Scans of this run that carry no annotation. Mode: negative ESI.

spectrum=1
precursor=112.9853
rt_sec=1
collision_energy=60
68.9958 (100%);
112.9856 (3%)
$$$$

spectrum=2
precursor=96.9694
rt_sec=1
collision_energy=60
78.9591 (100%);
96.9697 (9%)
$$$$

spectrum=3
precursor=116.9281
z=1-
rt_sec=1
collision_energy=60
99.9259 (88%);
116.9287 (100%)
$$$$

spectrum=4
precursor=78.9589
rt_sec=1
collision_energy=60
62.9642 (1%);
78.9591 (100%)
$$$$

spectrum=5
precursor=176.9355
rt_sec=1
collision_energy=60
78.9591 (100%);
158.9254 (8%);
176.9362 (5%)
$$$$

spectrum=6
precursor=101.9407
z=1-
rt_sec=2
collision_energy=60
54.0273 (67%);
60.9629 (65%);
84.9309 (100%)
$$$$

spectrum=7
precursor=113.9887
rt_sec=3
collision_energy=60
68.9958 (100%);
69.9992 (95%);
113.9889 (5%)
$$$$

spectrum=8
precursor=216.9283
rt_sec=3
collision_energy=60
78.9591 (100%);
96.9605 (7%);
96.9697 (47%);
198.9180 (2%)
$$$$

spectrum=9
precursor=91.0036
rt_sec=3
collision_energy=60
53.8584 (81%);
62.3702 (100%);
63.1969 (97%);
67.1494 (85%)
$$$$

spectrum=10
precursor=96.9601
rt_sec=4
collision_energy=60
78.9591 (100%);
96.9602 (3%)
$$$$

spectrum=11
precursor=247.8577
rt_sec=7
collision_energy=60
78.9591 (100%);
185.9023 (4%);
239.7385 (2%);
247.8583 (75%)
$$$$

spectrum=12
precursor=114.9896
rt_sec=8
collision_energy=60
68.9958 (100%);
69.9990 (3%);
78.9590 (6%);
97.9314 (32%);
114.9898 (3%)
$$$$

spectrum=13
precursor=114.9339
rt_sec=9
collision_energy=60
68.9958 (100%);
69.9992 (3%);
78.9591 (5%);
97.9314 (30%);
114.9342 (36%)
$$$$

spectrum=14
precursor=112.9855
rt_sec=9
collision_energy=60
68.9958 (100%);
112.9857 (3%)
$$$$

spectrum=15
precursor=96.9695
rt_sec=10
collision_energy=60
78.9591 (100%);
96.9697 (9%)
$$$$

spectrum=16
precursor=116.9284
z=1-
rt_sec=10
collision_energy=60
99.9259 (91%);
116.9286 (100%)
$$$$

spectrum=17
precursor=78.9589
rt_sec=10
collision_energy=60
62.9641 (1%);
78.9591 (100%)
$$$$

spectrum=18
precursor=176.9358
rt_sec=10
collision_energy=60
78.9591 (100%);
158.9255 (8%);
176.9359 (6%)
$$$$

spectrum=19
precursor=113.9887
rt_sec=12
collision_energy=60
68.9958 (100%);
69.9991 (93%);
113.9889 (5%)
$$$$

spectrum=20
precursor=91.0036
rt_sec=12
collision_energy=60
59.3725 (92%);
61.7700 (100%)
$$$$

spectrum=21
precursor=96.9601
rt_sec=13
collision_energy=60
78.9591 (100%);
96.9602 (4%)
$$$$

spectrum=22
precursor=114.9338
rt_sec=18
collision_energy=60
68.9958 (100%);
69.9991 (4%);
78.9592 (6%);
97.9314 (36%);
114.9341 (39%)
$$$$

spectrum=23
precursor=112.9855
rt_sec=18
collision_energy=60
68.9958 (100%);
112.9857 (2%)
$$$$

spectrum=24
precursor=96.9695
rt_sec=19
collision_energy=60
78.9591 (100%);
96.9697 (9%)
$$$$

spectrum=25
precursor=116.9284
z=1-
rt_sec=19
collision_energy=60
99.9259 (94%);
116.9286 (100%)
$$$$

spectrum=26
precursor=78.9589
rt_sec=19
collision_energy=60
62.9642 (1%);
78.9591 (100%)
$$$$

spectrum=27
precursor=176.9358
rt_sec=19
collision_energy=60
78.9591 (100%);
158.9255 (9%);
176.9360 (7%)
$$$$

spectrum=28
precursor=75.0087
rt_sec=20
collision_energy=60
59.3233 (2%);
75.0088 (100%)
$$$$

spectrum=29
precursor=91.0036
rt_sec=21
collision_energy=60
60.0853 (90%);
69.5067 (95%);
75.9413 (100%)
$$$$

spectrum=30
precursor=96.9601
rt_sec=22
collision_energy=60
78.9591 (100%);
96.9602 (3%)
$$$$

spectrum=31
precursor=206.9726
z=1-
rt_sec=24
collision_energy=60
75.0033 (100%);
94.9931 (9%);
118.9931 (96%);
161.0457 (4%);
162.9830 (81%);
206.9728 (14%)
$$$$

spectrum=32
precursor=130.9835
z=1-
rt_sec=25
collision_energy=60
58.9989 (9%);
74.9939 (28%);
86.9939 (8%);
102.9888 (100%)
$$$$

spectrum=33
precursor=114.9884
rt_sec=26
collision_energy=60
68.9958 (94%);
69.9991 (4%);
86.9939 (15%);
102.9888 (100%)
$$$$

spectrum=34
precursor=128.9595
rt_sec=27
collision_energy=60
50.5168 (40%);
52.4626 (40%);
56.0561 (47%);
57.6079 (46%);
58.8164 (40%);
59.0502 (40%);
62.3459 (43%);
62.9966 (54%);
68.1040 (45%);
91.4588 (100%);
91.4639 (89%)
$$$$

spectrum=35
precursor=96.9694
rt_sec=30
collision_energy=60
78.9591 (100%);
79.9574 (97%)
$$$$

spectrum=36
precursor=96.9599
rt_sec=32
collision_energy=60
78.9591 (18%);
79.9574 (18%);
96.9601 (100%)
$$$$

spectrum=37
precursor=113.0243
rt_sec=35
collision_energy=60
68.9958 (100%)
$$$$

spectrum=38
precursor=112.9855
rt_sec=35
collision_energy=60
68.9958 (100%);
112.9857 (2%)
$$$$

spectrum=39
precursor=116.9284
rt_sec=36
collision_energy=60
73.0295 (7%);
99.9259 (92%);
116.9286 (100%)
$$$$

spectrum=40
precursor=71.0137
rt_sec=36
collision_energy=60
55.8629 (3%);
71.0139 (100%)
$$$$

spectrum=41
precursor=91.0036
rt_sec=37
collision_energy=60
55.6430 (95%);
75.3664 (85%);
80.4345 (100%)
$$$$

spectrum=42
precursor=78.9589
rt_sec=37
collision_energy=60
62.9642 (1%);
78.9591 (100%)
$$$$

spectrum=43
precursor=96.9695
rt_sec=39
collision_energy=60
78.9591 (100%);
79.9574 (4%);
96.9698 (9%)
$$$$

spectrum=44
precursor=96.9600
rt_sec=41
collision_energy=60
78.9591 (100%);
79.9574 (3%);
96.9602 (15%)
$$$$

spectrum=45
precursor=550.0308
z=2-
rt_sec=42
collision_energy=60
95.0139 (68%);
117.0350 (24%);
123.0086 (62%);
125.0245 (45%);
145.0299 (35%);
159.0455 (21%);
161.0250 (21%);
173.0242 (20%);
189.0196 (33%);
191.0354 (26%);
201.0195 (37%);
203.0353 (20%);
229.0144 (46%);
231.0302 (21%);
245.0088 (25%);
247.0260 (21%);
249.0410 (25%);
273.0051 (24%);
274.0122 (32%);
275.0197 (89%);
299.9904 (35%);
300.9988 (100%)
$$$$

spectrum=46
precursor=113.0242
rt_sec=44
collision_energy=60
68.9958 (100%)
$$$$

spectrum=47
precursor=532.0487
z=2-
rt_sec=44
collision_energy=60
95.0139 (28%);
123.0088 (21%);
125.0245 (31%);
145.0298 (31%);
147.0452 (20%);
169.0140 (14%);
175.0403 (20%);
191.0351 (16%);
201.0197 (37%);
203.0351 (30%);
229.0145 (37%);
231.0300 (36%);
245.0101 (15%);
248.0334 (19%);
249.0405 (100%);
257.0096 (20%);
273.0045 (25%);
274.0109 (15%);
275.0191 (65%);
300.9995 (64%);
477.0856 (19%);
968.4243 (15%)
$$$$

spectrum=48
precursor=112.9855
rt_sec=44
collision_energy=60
68.9958 (100%);
112.9857 (3%)
$$$$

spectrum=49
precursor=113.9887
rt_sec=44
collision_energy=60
68.9958 (100%);
69.9991 (94%);
113.9890 (5%)
$$$$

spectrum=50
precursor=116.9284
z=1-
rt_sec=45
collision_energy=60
73.0296 (2%);
99.9259 (87%);
116.9286 (100%)
$$$$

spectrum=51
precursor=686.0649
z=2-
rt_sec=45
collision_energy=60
95.0140 (32%);
109.0295 (37%);
123.0088 (45%);
123.0452 (30%);
125.0245 (50%);
137.0245 (29%);
145.0298 (30%);
161.0242 (20%);
175.0405 (18%);
189.0195 (19%);
203.0351 (22%);
229.0142 (40%);
245.0816 (27%);
249.0413 (35%);
274.0105 (17%);
275.0197 (60%);
289.0726 (52%);
299.9909 (21%);
300.9989 (100%);
457.0247 (30%);
467.0232 (39%);
493.0056 (38%)
$$$$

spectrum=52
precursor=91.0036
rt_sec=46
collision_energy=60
56.6176 (93%);
64.6540 (100%)
$$$$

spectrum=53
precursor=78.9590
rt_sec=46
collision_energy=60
62.9642 (1%);
78.9591 (100%)
$$$$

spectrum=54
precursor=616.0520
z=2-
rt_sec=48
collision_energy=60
91.4589 (24%);
95.0138 (40%);
119.0498 (22%);
123.0092 (68%);
124.0165 (26%);
125.0246 (62%);
145.0302 (47%);
147.0461 (32%);
161.0249 (28%);
163.0398 (22%);
173.0237 (40%);
190.0280 (40%);
191.0353 (35%);
201.0179 (23%);
203.0347 (27%);
229.0137 (63%);
231.0297 (39%);
248.0326 (40%);
249.0409 (86%);
257.0085 (34%);
275.0201 (100%);
301.0000 (78%)
$$$$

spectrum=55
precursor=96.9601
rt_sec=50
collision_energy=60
78.9591 (100%);
96.9602 (10%)
$$$$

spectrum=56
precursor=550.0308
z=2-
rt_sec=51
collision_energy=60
95.0141 (38%);
123.0089 (54%);
125.0248 (45%);
145.0299 (27%);
161.0247 (24%);
163.0407 (19%);
173.0245 (22%);
189.0201 (17%);
201.0201 (16%);
217.0141 (18%);
228.0067 (17%);
229.0151 (29%);
245.0094 (20%);
249.0409 (22%);
257.0090 (19%);
273.0056 (25%);
274.0114 (15%);
275.0204 (66%);
299.9906 (24%);
300.9989 (100%);
425.0146 (16%);
457.0211 (16%)
$$$$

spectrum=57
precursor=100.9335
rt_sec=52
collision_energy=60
55.0188 (2%);
59.0138 (9%);
73.0295 (14%);
83.9308 (15%);
100.9336 (100%)
$$$$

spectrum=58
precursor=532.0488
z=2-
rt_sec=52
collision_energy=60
95.0141 (19%);
123.0087 (17%);
125.0250 (24%);
133.0297 (15%);
145.0297 (20%);
149.0247 (16%);
163.0404 (19%);
173.0240 (15%);
175.0407 (19%);
177.0203 (22%);
187.0401 (17%);
191.0354 (16%);
201.0194 (20%);
203.0354 (34%);
217.0142 (14%);
229.0140 (28%);
231.0302 (40%);
248.0334 (19%);
249.0410 (100%);
273.0046 (15%);
275.0197 (55%);
300.9987 (88%)
$$$$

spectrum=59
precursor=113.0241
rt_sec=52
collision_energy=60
68.9958 (100%)
$$$$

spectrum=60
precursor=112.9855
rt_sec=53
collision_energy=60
68.9958 (100%);
112.9856 (3%)
$$$$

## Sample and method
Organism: Quercus ilex
Mass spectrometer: Thermo Q Exactive Orbitrap
Study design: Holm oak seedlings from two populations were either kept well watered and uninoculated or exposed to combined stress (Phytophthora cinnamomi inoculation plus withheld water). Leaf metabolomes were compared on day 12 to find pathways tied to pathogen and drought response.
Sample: material: leaf; treatment: combined stress (P. cinnamomi inoculation plus drought); time: day 12; method: negative mode; chromatography: Reversed phase; ACQUITY UPLC BEH C18 (100 x 2.1mm,1.7um)
Study: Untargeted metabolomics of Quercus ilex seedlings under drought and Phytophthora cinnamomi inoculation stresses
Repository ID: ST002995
